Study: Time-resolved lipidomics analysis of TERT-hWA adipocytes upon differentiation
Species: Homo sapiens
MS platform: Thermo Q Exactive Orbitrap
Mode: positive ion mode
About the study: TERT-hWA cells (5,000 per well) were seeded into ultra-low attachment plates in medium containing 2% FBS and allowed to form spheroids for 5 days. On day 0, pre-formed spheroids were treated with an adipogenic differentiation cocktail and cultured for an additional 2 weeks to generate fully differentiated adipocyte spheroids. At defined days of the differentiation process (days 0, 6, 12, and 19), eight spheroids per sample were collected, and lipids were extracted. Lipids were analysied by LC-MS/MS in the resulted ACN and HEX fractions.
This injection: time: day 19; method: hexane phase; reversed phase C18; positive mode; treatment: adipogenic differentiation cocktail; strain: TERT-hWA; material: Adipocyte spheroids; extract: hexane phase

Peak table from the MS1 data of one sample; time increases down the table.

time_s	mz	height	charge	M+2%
290	576.845	2.4e4	-	-
290	265.180	2.4e4	-	-
293	363.253	9.8e4	1	-
293	421.293	8.4e4	-	-
293	328.285	2.6e4	-	-
293	760.822	2.6e4	-	-
293	462.147	2.5e4	-	-
296	906.573	3.3e4	1	-
296	788.610	2.8e4	-	-
296	552.788	2.3e4	-	-
296	744.510	2.1e4	-	-
298	429.406	1.4e5	1	-
298	407.333	3.8e4	-	-
298	955.497	3.5e4	-	-
298	519.372	3.4e4	-	-
298	744.583	3.2e4	-	-
298	392.796	3.1e4	-	-
301	571.931	6.1e4	-	-
301	927.503	6.0e4	1	-
301	447.348	3.9e4	-	-
301	700.557	3.8e4	-	-
301	425.305	3.2e4	-	-
301	498.828	3.2e4	-	-
301	418.810	3.1e4	-	-
304	384.348	1.2e5	1	-
304	356.280	1.0e5	-	-
304	377.269	4.7e4	-	-
304	360.851	2.6e4	-	-
304	324.275	2.4e4	-	-
304	336.238	2.2e4	-	-
304	283.190	2.1e4	-	-
306	406.330	1.3e5	-	-
306	615.957	4.6e4	-	-
306	326.306	2.8e4	-	-
306	370.129	2.5e4	-	-
306	281.165	2.5e4	-	-
306	368.265	2.1e4	-	-
309	444.288	4.2e4	-	-
309	656.531	3.8e4	-	-
309	492.885	3.5e4	-	-
309	703.508	3.3e4	-	-
309	339.288	3.1e4	-	-
309	403.362	2.8e4	-	-
312	317.305	1.2e5	-	-
312	362.363	9.0e4	-	-
312	681.495	5.0e4	-	-
312	444.323	4.4e4	-	-
312	612.505	4.4e4	-	-
312	379.282	3.8e4	-	-
312	357.300	3.4e4	-	-
312	474.379	2.6e4	-	-
312	370.368	2.5e4	-	-
312	288.253	2.3e4	-	-
314	656.227	2.9e5	1	39
314	572.432	7.4e4	-	-
314	593.442	6.7e4	-	-
314	348.825	4.8e4	-	-
314	261.221	2.3e4	-	-
317	373.140	4.2e4	-	-
317	659.482	3.8e4	-	-
317	818.781	2.1e4	-	-
320	637.469	6.0e4	2	-
320	568.478	4.5e4	-	-
320	406.352	3.8e4	-	-
320	572.845	3.1e4	-	-
320	674.775	2.5e4	-	-
320	314.233	2.3e4	-	-
323	310.311	1.5e5	-	-
323	615.456	5.8e4	-	-
323	424.897	5.5e4	-	-
323	549.918	4.5e4	-	-
323	593.944	4.3e4	-	-
323	329.353	2.6e4	-	-
325	328.321	9.4e4	-	-
325	524.452	4.9e4	-	-
325	398.400	3.1e4	-	-
325	375.067	3.0e4	-	-
325	486.798	2.3e4	-	-
328	362.327	3.6e4	-	-
328	824.565	3.0e4	-	-
328	566.816	2.6e4	-	-
331	290.867	1.1e5	1	-
331	549.417	9.7e4	-	-
331	571.430	7.9e4	-	-
331	507.369	6.8e4	-	-
331	478.353	6.3e4	-	-
331	527.404	6.2e4	2	-
331	502.411	6.1e4	-	-
331	350.822	3.3e4	-	-
331	408.919	3.2e4	-	-
331	269.175	2.6e4	-	-
334	450.358	2.2e5	1	-
334	871.562	7.0e4	1	-
334	480.426	6.2e4	-	-
334	473.321	6.0e4	-	-
334	261.149	5.1e4	-	-
334	340.394	3.8e4	-	-
334	530.442	3.8e4	-	-
334	505.891	3.3e4	-	-
334	253.216	3.2e4	-	-
